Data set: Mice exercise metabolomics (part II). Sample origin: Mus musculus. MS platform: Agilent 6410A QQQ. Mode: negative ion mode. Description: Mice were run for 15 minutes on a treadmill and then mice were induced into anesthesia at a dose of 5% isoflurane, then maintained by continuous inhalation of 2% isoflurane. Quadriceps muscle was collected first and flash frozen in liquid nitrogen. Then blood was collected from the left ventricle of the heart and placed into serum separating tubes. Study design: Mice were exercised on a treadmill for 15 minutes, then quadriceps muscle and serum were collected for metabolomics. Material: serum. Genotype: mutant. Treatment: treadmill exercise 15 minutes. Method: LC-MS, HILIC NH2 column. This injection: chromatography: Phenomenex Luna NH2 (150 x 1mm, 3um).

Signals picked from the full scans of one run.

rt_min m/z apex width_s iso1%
17.40 602.745 4.2e3 30 -
17.40 700.721 3.9e3 26 -
17.41 981.019 1.1e4 294 -
17.43 194.947 4.4e4 12 -
17.43 232.903 3.4e4 12 -
17.43 452.807 4.0e3 26 -
17.48 175.043 4.5e3 6 -
17.60 611.145 4.7e4 6 25
17.60 558.065 8.7e3 19 23
17.60 649.101 5.8e3 7 27
17.60 305.067 5.0e3 6 20
17.61 252.926 5.5e3 6 -
17.65 306.078 6.0e3 11 13
17.66 362.052 4.2e4 7 13
17.66 134.898 9.2e3 8 -
17.66 194.909 7.9e3 7 -
17.66 136.894 3.9e3 7 -
17.68 601.323 1.0e4 7 38
17.68 587.308 7.0e3 7 30
17.68 573.292 4.1e3 7 35
17.68 400.008 3.8e3 8 -
17.70 154.946 3.9e3 18 -
17.76 210.933 4.2e3 18 17
17.78 286.912 7.3e3 16 17
17.78 207.071 4.2e3 42 -
17.80 232.926 1.1e4 10 16
17.80 208.936 8.6e3 18 -
17.80 286.915 6.5e3 9 -
17.85 247.044 7.0e3 16 14
17.91 306.077 5.8e3 11 15
17.96 482.974 7.6e3 24 16
17.98 458.929 5.5e3 26 18
18.00 831.018 4.2e3 21 -
18.01 502.995 1.3e4 18 25
18.03 420.974 1.4e4 24 -
18.05 384.997 6.3e4 22 -
18.05 422.966 7.6e3 24 14
18.05 446.020 3.7e3 20 -
18.06 806.977 4.1e3 20 26
18.08 558.065 6.7e3 19 -
18.08 504.986 5.2e3 16 22
18.10 386.997 6.0e3 22 17
18.10 718.072 4.0e3 18 -
18.11 733.043 5.7e4 16 27
18.11 425.018 3.1e4 18 19
18.11 445.017 2.5e4 21 -
18.11 135.033 1.3e4 18 8
18.11 407.005 1.1e4 18 20
18.11 770.999 8.5e3 19 28
18.11 267.075 7.5e3 17 14
18.11 1103.071 6.6e3 15 41
18.13 369.023 1.4e4 24 -
18.13 1119.045 1.3e4 15 43
18.13 755.041 8.7e3 15 33
18.13 386.000 8.2e3 23 -
18.15 347.042 1.1e6 18 12
18.15 695.088 3.9e5 13 24
18.15 1081.090 4.6e4 12 41
18.15 1065.116 1.1e4 14 44
18.15 211.003 7.8e3 19 11
18.16 1043.134 8.9e4 11 34
18.16 717.069 1.5e4 18 -
18.18 651.131 5.4e4 7 24
18.20 303.086 3.5e4 8 14
18.20 285.076 1.5e4 8 -
18.20 405.000 5.7e3 24 14
18.20 637.117 5.6e3 5 23
18.21 289.071 1.2e4 5 15
18.21 271.060 7.2e3 5 16
18.21 255.235 3.9e3 134 -
18.26 306.079 4.6e3 18 -
18.45 286.914 8.2e3 20 -
18.48 232.927 1.3e4 20 -
18.50 208.937 1.1e4 21 -
18.50 175.045 8.1e3 124 -
18.50 247.043 7.3e3 20 17
18.50 288.911 4.2e3 20 -
18.53 210.934 5.9e3 22 -
18.63 116.027 6.8e3 10 -
18.63 372.972 4.1e3 13 18
18.65 197.042 5.6e4 10 -
18.65 111.011 1.7e4 11 11
18.65 411.079 5.0e3 12 -
18.65 293.999 4.8e3 10 -
18.65 301.015 3.9e3 13 -
18.66 191.022 2.7e5 10 7
18.68 294.995 1.8e4 13 -
18.70 978.978 6.7e3 4 -
18.80 173.009 6.4e3 18 -
18.81 129.021 8.9e3 17 6
18.90 288.910 4.3e3 10 -
19.26 247.044 6.0e3 76 -
19.45 426.024 1.0e5 9 13
19.46 463.980 1.2e4 8 14
19.46 448.006 5.2e3 9 17
19.65 175.048 7.4e3 7 -
19.86 255.237 3.7e3 34 -
20.08 258.924 4.1e3 40 21
20.10 172.960 1.3e4 105 -
20.23 233.927 3.8e3 76 -
20.26 247.044 4.5e3 63 17
20.41 234.925 3.7e3 57 -
20.55 288.912 6.3e3 146 -
20.68 210.934 7.4e3 157 -
20.76 336.901 4.1e3 78 -
20.86 286.914 1.3e4 134 -
20.91 154.950 7.3e3 141 -
20.96 232.927 2.2e4 163 -
21.10 286.915 1.2e4 17 -
21.13 154.953 6.6e3 6 -
21.15 207.072 4.6e3 190 -
21.15 336.903 3.9e3 12 -
21.16 175.046 7.8e3 100 -
21.20 208.937 1.5e4 156 -
21.28 258.924 4.9e3 75 -
21.33 172.961 1.4e4 42 -
21.35 154.949 7.9e3 13 -
21.41 258.926 5.1e3 20 -
21.43 172.963 1.5e4 10 -
21.48 208.940 1.4e4 20 -
21.51 336.901 4.6e3 34 -
21.53 286.915 1.3e4 31 -
21.55 232.930 2.0e4 20 -
21.60 210.936 6.3e3 20 -
21.61 175.048 8.2e3 20 -
21.66 154.952 7.8e3 20 -
21.73 154.949 7.1e3 12 14
21.75 208.936 1.4e4 12 -
21.75 258.923 4.9e3 14 -
21.76 232.926 2.1e4 12 -
21.76 172.960 1.5e4 27 -
21.91 232.928 2.1e4 157 -
21.98 210.935 6.8e3 105 -
21.98 207.075 5.2e3 35 -
22.01 172.963 1.6e4 21 -
22.06 208.939 1.4e4 21 -
22.06 288.915 5.5e3 21 -
22.15 286.915 1.1e4 35 -
22.16 208.938 1.4e4 33 -
22.43 233.927 3.7e3 10 -
22.45 312.911 4.0e3 40 26
22.46 288.912 5.7e3 24 -
22.50 175.048 8.8e3 52 -
22.55 258.926 6.3e3 52 -
22.55 288.916 5.4e3 10 -
22.58 232.931 1.9e4 8 -
22.70 208.937 1.3e4 19 -
22.83 258.924 7.1e3 38 -
22.91 312.911 4.5e3 107 -
23.03 286.915 1.1e4 99 -
23.05 288.912 5.2e3 65 -
23.11 175.046 9.7e3 38 -
23.35 258.927 6.5e3 13 -
23.38 175.050 9.8e3 9 -
23.38 207.073 5.8e3 67 -
23.53 208.938 1.3e4 45 -
23.56 175.047 9.8e3 23 -
23.78 258.925 7.8e3 55 18
23.90 210.936 5.8e3 27 -
23.93 336.901 6.6e3 16 -
23.93 210.934 6.2e3 18 -
24.16 208.938 1.3e4 41 -
24.20 172.961 2.0e4 138 -
24.20 175.047 1.0e4 33 -
24.20 336.902 6.7e3 182 -
24.31 258.922 7.5e3 10 -
24.33 286.914 1.0e4 10 -
24.33 207.072 6.2e3 56 -
24.36 210.933 6.2e3 10 -
24.38 154.954 1.0e4 11 -
24.41 208.941 1.4e4 9 -
24.41 258.926 7.8e3 20 -
24.43 288.916 5.1e3 12 -
24.45 336.905 6.9e3 12 23
24.56 955.972 1.9e4 439 -
24.58 232.929 1.8e4 8 -
24.61 210.937 5.5e3 7 -
24.63 172.963 2.0e4 7 -
24.63 208.940 1.2e4 7 -
24.63 312.911 4.2e3 11 -
24.66 175.046 1.0e4 18 -
24.70 208.937 1.3e4 10 -
24.70 210.934 5.9e3 18 -
24.73 966.001 7.1e3 436 -
24.76 172.960 2.0e4 10 -
24.76 258.923 7.4e3 10 -
24.76 312.909 4.3e3 10 -
24.78 154.950 1.2e4 66 -
24.78 207.072 6.0e3 18 -
25.03 207.075 6.4e3 9 -
25.03 210.937 6.0e3 9 -
25.05 288.915 4.6e3 9 -
25.06 247.046 3.7e3 9 -
25.08 336.903 7.4e3 32 24
25.25 154.951 1.2e4 48 -
25.43 175.047 1.1e4 48 -
25.50 336.901 6.9e3 18 -
25.50 210.935 6.0e3 35 -
25.53 258.925 7.8e3 70 -
25.65 172.962 2.1e4 48 -
25.65 207.073 6.4e3 35 -
25.66 286.916 1.1e4 47 -
25.68 247.048 4.0e3 25 -
25.73 208.938 1.4e4 35 -
25.85 172.962 2.1e4 45 -
25.85 336.903 7.1e3 68 -
25.85 210.934 5.9e3 7 -
25.86 207.075 6.7e3 20 -
25.93 258.928 7.4e3 9 -
26.03 312.912 5.1e3 107 -
26.18 154.951 1.1e4 29 -
26.30 232.932 1.9e4 9 -
26.30 154.954 1.1e4 11 -
26.35 208.940 1.4e4 46 -
26.36 966.001 6.4e3 133 -
26.41 207.076 7.2e3 18 -
26.45 286.917 1.1e4 52 -
26.48 247.045 4.5e3 7 -
26.51 154.950 1.2e4 7 -
26.53 258.926 8.4e3 55 -
26.63 232.929 2.0e4 123 16
26.68 286.920 1.1e4 12 -
26.73 172.963 2.5e4 19 11
26.80 154.953 1.4e4 25 -
26.81 136.941 4.1e3 15 -
26.85 286.917 1.2e4 19 -
26.86 288.914 5.6e3 27 -
26.91 247.047 6.4e3 25 -
26.93 208.940 1.7e4 25 -
26.95 207.076 9.3e3 27 -
27.03 175.051 1.5e4 14 13
27.06 172.963 1.8e4 16 -
27.06 265.154 6.7e3 7 14
27.10 248.978 2.3e4 14 -
27.10 210.938 8.5e3 16 -
27.10 247.049 7.2e3 5 -
27.13 232.930 1.9e4 16 -
27.15 208.940 1.8e4 53 -
27.18 286.918 1.2e4 16 -
27.20 288.914 5.8e3 16 -
27.20 249.039 4.0e3 13 -
27.21 207.075 1.0e4 16 15
27.25 247.046 8.0e3 39 -
27.38 172.962 1.4e4 69 -
27.38 255.237 4.9e3 36 -
27.43 288.915 5.8e3 42 -
27.45 232.930 1.9e4 46 -
27.46 286.917 1.2e4 48 -
27.63 175.048 1.7e4 35 -
27.86 154.955 6.0e3 11 -
27.88 255.241 4.8e3 5 -
27.90 207.078 1.1e4 11 -
27.90 210.939 6.8e3 17 -
27.98 288.914 4.6e3 13 -
28.16 210.935 6.8e3 216 -
28.16 288.913 4.5e3 24 -
28.21 286.915 9.7e3 26 -
28.21 255.237 5.4e3 33 -
28.23 232.929 1.4e4 24 -
28.35 247.045 8.5e3 36 -
28.36 175.047 1.8e4 24 16
28.38 207.074 1.2e4 98 -
28.45 288.917 4.1e3 10 -
28.55 247.048 8.5e3 6 16
28.66 288.913 4.1e3 101 -
28.68 172.962 8.8e3 23 -
28.70 286.915 8.7e3 15 -
28.70 255.237 5.9e3 23 22
28.75 232.928 1.3e4 141 -
28.78 208.939 1.3e4 25 -
28.80 247.045 8.6e3 15 -
28.90 249.043 3.8e3 11 -
28.91 175.050 1.7e4 7 -
28.91 286.919 8.6e3 7 -
29.08 172.961 8.4e3 77 -
29.10 208.938 1.2e4 117 13
29.10 249.039 4.3e3 12 -
29.15 248.978 4.4e3 7 -
29.41 249.043 3.7e3 17 -
29.88 247.045 1.1e4 77 -
30.06 249.040 5.2e3 94 -
30.10 248.976 5.3e3 42 -
30.10 154.952 4.0e3 28 -
30.13 175.047 1.9e4 101 -
30.20 207.073 1.3e4 77 -
30.53 207.073 1.3e4 64 -
30.66 172.961 6.9e3 38 -
30.68 247.045 1.0e4 38 -
31.08 207.072 1.2e4 10 -
31.08 232.928 9.2e3 36 -
31.15 208.938 1.1e4 36 -
31.18 175.047 1.9e4 79 -
31.33 286.915 6.0e3 36 -
31.41 247.044 1.1e4 36 -
31.43 249.041 5.0e3 27 -
31.46 255.236 6.7e3 156 -
31.58 248.976 6.3e3 79 -
31.63 249.039 5.0e3 21 -
31.65 980.017 6.3e4 270 20
31.65 955.973 3.5e4 97 20
31.66 805.986 8.5e3 28 -
31.71 247.051 1.1e4 5 -
31.73 207.079 1.2e4 5 -
31.75 248.981 6.2e3 5 -
31.80 119.036 3.8e3 12 -
31.85 208.937 1.0e4 7 -
31.90 247.044 1.1e4 7 -
31.96 208.939 1.0e4 19 -
32.18 255.236 6.1e3 28 -
32.33 208.936 9.9e3 12 -
32.48 232.928 8.5e3 66 -
32.86 249.040 5.5e3 61 -
32.91 248.976 6.7e3 95 -
33.06 249.041 5.1e3 12 -
33.11 232.927 8.4e3 41 -
33.13 207.072 1.3e4 145 -
33.58 248.975 6.5e3 43 -
34.10 255.236 6.5e3 117 -
34.13 232.927 7.8e3 38 -
